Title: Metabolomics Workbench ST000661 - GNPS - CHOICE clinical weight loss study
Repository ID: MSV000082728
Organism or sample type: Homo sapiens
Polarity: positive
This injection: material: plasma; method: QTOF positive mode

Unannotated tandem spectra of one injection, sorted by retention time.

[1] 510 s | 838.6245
838.622 (507), 820.693 (20), 791.561 (26), 779.616 (104), 779.570 (26), 761.509 (26), 655.611 (43), 644.591 (999), 217.019 (88), 184.075 (20)

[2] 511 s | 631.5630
631.568 (727), 629.568 (24), 613.612 (402), 613.584 (94), 283.280 (266), 282.290 (88), 282.275 (32), 281.264 (64), 265.273 (714), 264.270 (999), 264.215 (46), 263.256 (153), 262.253 (213), 253.286 (30), 253.271 (76), 252.273 (143), 55.061 (28)

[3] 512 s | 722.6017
722.600 (999), 705.479 (79), 704.594 (47), 687.595 (78), 687.564 (78), 607.393 (59), 581.522 (86), 451.224 (25), 369.381 (23), 369.354 (630), 319.230 (32), 301.215 (41), 243.212 (19), 175.148 (24), 161.130 (23), 149.135 (29), 147.114 (14)

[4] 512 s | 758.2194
758.220 (999), 755.830 (10), 741.187 (7), 563.075 (5), 503.106 (174), 475.004 (8), 429.088 (118), 415.036 (77), 400.985 (6), 369.124 (7), 359.027 (5), 355.069 (65), 341.018 (104), 326.966 (22), 299.062 (15), 295.103 (15), 281.051 (217), 266.999 (13), 221.084 (41), 207.032 (20), 147.066 (26), 73.049 (5)

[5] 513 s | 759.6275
756.837 (51), 742.171 (45), 564.072 (59), 504.107 (686), 503.102 (341), 430.088 (436), 429.088 (306), 416.037 (273), 415.035 (285), 356.087 (46), 356.068 (139), 355.071 (216), 342.021 (299), 341.016 (493), 327.967 (80), 326.965 (205), 324.988 (41), 300.063 (46), 299.060 (62), 282.052 (620), 281.051 (999), 267.997 (60), 266.998 (123), 265.019 (40), 221.085 (212), 208.030 (45), 207.033 (207), 185.078 (107), 184.073 (571), 148.067 (63), 147.067 (160), 125.000 (67)

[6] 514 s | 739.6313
739.629 (999), 737.327 (21), 671.594 (7), 654.632 (13), 370.354 (102), 369.351 (35), 241.193 (12), 147.118 (9), 59.072 (30), 59.063 (85)

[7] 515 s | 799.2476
799.248 (130), 781.080 (97), 605.072 (331), 587.053 (199), 411.046 (999), 393.037 (35), 217.018 (522)

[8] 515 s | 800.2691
782.085 (360), 722.929 (24), 606.136 (29), 606.077 (544), 606.025 (101), 605.114 (22), 605.074 (233), 588.084 (43), 588.054 (431), 587.044 (89), 545.999 (26), 412.050 (986), 411.045 (999), 393.053 (45), 218.021 (352), 217.018 (999), 59.064 (107)

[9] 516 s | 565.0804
565.082 (77), 371.054 (999), 353.046 (27), 329.007 (154), 310.996 (71), 268.950 (35), 195.035 (292), 116.969 (42)

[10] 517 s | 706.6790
706.681 (999), 704.375 (21), 689.604 (15), 689.571 (258), 671.579 (47), 671.560 (128), 648.620 (20), 646.613 (20), 630.630 (13), 630.606 (15), 629.566 (10), 629.534 (38), 629.511 (15), 454.229 (8), 407.316 (51), 385.344 (84), 367.335 (19), 359.296 (7), 339.290 (104), 338.229 (7), 333.277 (155), 294.276 (7), 262.253 (9), 175.147 (5), 135.119 (7), 59.064 (159)

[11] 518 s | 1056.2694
1056.277 (999), 1052.961 (7), 593.158 (10), 519.148 (20), 503.110 (19), 445.120 (114), 429.089 (67), 371.102 (201), 355.070 (125), 341.018 (27), 299.077 (5), 297.079 (9), 281.052 (34), 267.001 (12), 223.061 (8)

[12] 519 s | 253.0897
253.090 (70), 195.036 (999), 152.989 (29), 134.979 (69), 116.969 (793), 114.954 (42), 88.940 (22), 59.064 (397)

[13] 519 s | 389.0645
389.063 (50), 371.055 (169), 195.036 (999), 152.989 (25), 134.979 (53), 116.969 (362)

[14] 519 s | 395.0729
395.073 (423), 377.058 (95), 335.059 (38), 334.964 (38), 293.004 (48), 232.983 (48), 219.054 (157), 201.044 (999), 195.036 (63), 158.999 (86), 140.987 (89), 116.969 (84), 98.940 (47)

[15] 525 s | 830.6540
812.569 (37), 812.539 (28), 794.511 (37), 771.481 (151), 723.354 (74), 689.642 (43), 674.435 (34), 647.531 (33), 636.021 (33), 496.353 (29), 471.076 (77), 441.983 (27), 195.036 (999), 184.074 (850), 116.968 (60)

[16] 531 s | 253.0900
253.091 (97), 195.037 (999), 152.988 (33), 134.979 (53), 116.969 (780), 114.953 (33), 59.065 (412)

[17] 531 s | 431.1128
431.109 (93), 237.083 (999), 195.036 (668), 152.988 (36), 134.977 (34), 116.969 (195)

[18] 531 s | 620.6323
620.629 (999), 602.623 (291), 525.215 (70), 354.387 (19), 354.363 (143), 266.283 (320), 67.063 (8)

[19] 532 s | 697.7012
695.334 (63), 269.192 (375), 268.188 (999), 267.185 (986), 167.098 (68), 166.095 (310), 165.091 (579), 72.084 (112)

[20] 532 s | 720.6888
579.547 (999), 579.528 (651), 369.351 (73), 310.300 (100), 253.253 (90), 184.072 (196), 125.001 (35)

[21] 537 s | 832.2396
832.239 (999), 829.588 (13), 815.212 (16), 577.124 (33), 503.108 (70), 489.056 (12), 429.089 (65), 415.037 (47), 400.984 (14), 355.071 (379), 341.018 (50), 326.968 (10), 299.062 (8), 295.104 (18), 281.052 (126), 266.999 (23), 221.085 (69), 207.032 (15), 147.066 (15)

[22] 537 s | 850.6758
850.671 (999), 848.007 (21), 847.845 (14), 833.679 (41), 815.654 (55), 799.615 (51), 791.587 (27), 790.472 (27), 790.389 (27), 656.655 (402), 656.608 (31), 638.440 (18), 576.503 (11), 429.083 (37), 415.036 (83), 400.985 (19), 355.091 (9), 355.067 (148), 341.019 (66), 326.967 (19), 295.072 (8), 281.052 (75), 267.001 (31), 221.082 (23), 217.016 (21), 207.031 (27), 184.073 (93)

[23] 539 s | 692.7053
692.698 (999), 674.671 (37), 674.635 (11), 674.509 (20), 657.608 (35), 657.578 (145), 634.667 (16), 634.638 (19), 421.370 (22), 393.336 (100), 369.347 (44), 342.972 (16), 339.291 (84), 314.268 (12), 313.266 (20), 264.267 (11), 59.064 (152)

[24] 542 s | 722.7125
722.710 (999), 720.419 (24), 705.483 (7), 704.686 (13), 686.655 (15), 686.620 (10), 664.666 (14), 646.675 (9), 646.646 (39), 607.579 (7), 581.538 (6), 452.223 (9), 451.373 (9), 398.279 (9), 397.271 (15), 369.360 (13), 184.072 (6), 59.064 (117)

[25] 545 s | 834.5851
834.592 (999), 775.515 (7), 775.504 (15), 651.521 (7), 647.506 (14), 565.376 (9), 563.407 (13), 505.109 (6), 504.111 (12), 431.096 (6), 357.072 (5), 356.078 (8), 355.068 (23), 342.018 (7), 283.043 (9), 281.047 (7), 266.999 (7), 184.072 (132)

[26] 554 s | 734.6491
732.262 (146), 716.621 (241), 699.630 (48), 699.394 (95), 687.558 (999), 609.270 (133), 609.247 (89), 551.500 (338), 437.397 (113), 413.046 (146), 369.383 (104), 369.357 (997), 365.216 (138), 337.288 (165), 319.227 (257), 301.215 (62), 259.240 (87), 184.075 (708), 165.089 (69), 135.117 (84)

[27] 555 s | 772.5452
772.550 (999), 710.560 (28), 687.570 (761), 319.226 (46), 184.072 (144)

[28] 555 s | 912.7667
895.739 (816), 895.683 (384), 892.639 (53), 877.730 (999), 833.533 (60), 647.481 (45), 625.510 (37), 621.513 (55), 621.482 (242), 617.487 (33), 615.501 (272), 615.451 (77), 613.482 (396), 608.417 (33), 601.515 (126), 599.509 (180), 595.489 (43), 595.457 (72), 593.455 (274), 591.500 (140), 591.457 (32), 589.493 (32), 577.531 (108), 577.504 (172), 575.502 (357), 567.448 (116), 551.505 (263), 526.190 (30), 433.337 (37), 339.298 (46), 313.280 (39), 309.234 (70), 285.222 (35), 277.216 (29), 135.116 (31)

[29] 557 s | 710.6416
710.641 (999), 647.574 (38), 551.499 (88), 437.378 (31), 437.356 (70), 369.375 (86), 369.346 (251), 367.343 (242), 135.115 (35)

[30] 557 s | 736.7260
736.729 (999), 734.335 (23), 719.604 (26), 719.581 (23), 718.638 (21), 718.615 (93), 701.573 (330), 685.547 (18), 683.552 (17), 660.661 (38), 603.546 (17), 603.520 (16), 577.505 (34), 575.505 (42), 549.486 (77), 521.452 (35), 519.442 (22), 493.420 (19), 491.408 (32), 465.401 (17), 465.380 (20), 463.393 (23), 463.378 (50), 449.294 (47), 439.377 (74), 437.359 (28), 433.257 (19), 431.309 (26), 431.282 (112), 370.351 (92), 369.349 (87), 368.286 (51), 367.281 (49), 349.277 (59), 179.000 (58), 59.064 (101)
